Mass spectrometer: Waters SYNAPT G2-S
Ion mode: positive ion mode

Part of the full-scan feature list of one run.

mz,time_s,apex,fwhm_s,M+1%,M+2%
238.107,459,5.2e2,11,-,-
203.105,459,5.1e2,8,-,-
449.232,459,4.8e2,11,-,-
295.130,460,1.5e3,7,-,-
341.136,460,8.5e2,9,-,-
296.131,460,6.8e2,8,-,-
314.159,460,6.8e2,13,-,-
384.188,460,6.5e2,23,-,-
412.182,460,5.5e2,4,-,-
242.103,460,5.2e2,27,-,-
261.145,461,2.5e3,6,-,-
360.202,461,1.7e3,11,33,-
313.053,461,1.4e3,7,-,-
306.154,461,1.2e3,19,-,-
336.165,461,1.1e3,8,-,-
224.092,461,7.6e2,17,-,-
118.087,461,7.5e2,6,-,-
233.116,461,7.4e2,10,-,-
251.103,461,7.1e2,25,-,-
114.066,461,5.6e2,11,-,-
241.032,461,5.0e2,9,-,-
136.076,461,4.8e2,10,-,-
812.443,462,2.2e3,5,35,-
101.060,462,1.6e3,6,-,-
168.066,462,1.5e3,5,-,-
334.338,462,1.4e3,30,-,-
247.129,462,8.4e2,8,-,-
585.286,462,8.0e2,7,35,-
423.198,462,8.0e2,13,-,-
370.073,462,7.8e2,5,-,-
259.140,462,6.3e2,15,-,-
380.152,462,5.5e2,12,-,-
253.120,463,7.4e2,8,-,-
153.999,463,5.9e2,9,-,-
279.095,463,5.7e2,26,-,-
259.136,463,5.2e2,13,-,-
143.082,463,4.8e2,41,-,-
401.122,463,4.8e2,9,-,-
458.471,464,1.7e3,194,-,-
380.155,464,1.3e3,7,-,-
174.040,464,1.1e3,6,-,-
260.150,464,7.5e2,6,-,-
227.092,464,7.2e2,11,-,-
314.171,464,5.4e2,17,-,-
262.104,465,2.2e3,6,17,19
362.218,465,1.7e3,6,-,-
833.242,465,1.7e3,46,-,-
423.146,465,1.3e3,8,-,-
316.052,465,1.2e3,8,-,-
125.060,465,5.2e2,16,-,-
301.142,466,1.3e3,7,-,-
244.129,466,5.1e2,10,-,-
269.149,467,9.4e2,12,-,-
517.096,467,7.1e2,16,-,-
224.103,467,6.6e2,7,-,-
165.055,467,4.9e2,4,-,-
241.118,467,4.9e2,15,-,-
261.108,468,1.2e3,6,-,-
335.189,468,1.1e3,9,-,-
322.150,468,7.3e2,26,-,-
424.182,468,6.8e2,15,-,-
216.099,468,6.6e2,7,-,-
339.092,468,5.1e2,10,-,-
133.068,468,5.1e2,21,-,-
190.108,470,2.0e3,18,-,-
362.149,470,1.1e3,6,-,-
156.066,470,1.0e3,25,-,-
341.134,470,6.9e2,14,30,-
836.236,470,5.4e2,31,-,-
325.141,470,5.4e2,10,-,-
237.036,471,1.2e3,7,-,-
384.082,471,1.0e3,6,-,-
201.066,471,6.2e2,6,-,-
177.123,471,5.9e2,21,-,-
362.177,471,5.8e2,9,-,-
197.045,471,5.8e2,4,-,-
233.150,471,5.3e2,12,-,-
357.073,472,9.0e2,13,-,-
187.108,472,8.8e2,8,-,-
243.134,472,8.7e2,8,-,-
222.097,472,8.2e2,5,-,-
258.145,472,7.7e2,7,-,-
320.144,472,6.8e2,27,-,-
164.037,472,6.6e2,8,-,-
275.124,472,6.1e2,9,-,-
246.110,472,6.0e2,25,-,-
184.061,472,6.0e2,24,-,-
525.113,472,5.7e2,5,-,-
305.024,472,5.3e2,15,-,-
360.070,472,5.1e2,21,-,-
211.072,473,1.9e3,19,-,-
259.093,473,1.7e3,17,-,-
176.092,473,1.5e3,11,-,-
170.082,473,1.4e3,15,-,-
366.064,473,1.0e3,20,-,-
233.114,473,8.4e2,6,-,-
277.104,473,7.8e2,20,-,-
659.114,473,7.3e2,4,-,-
216.087,473,7.1e2,37,-,-
260.113,473,7.0e2,21,-,-
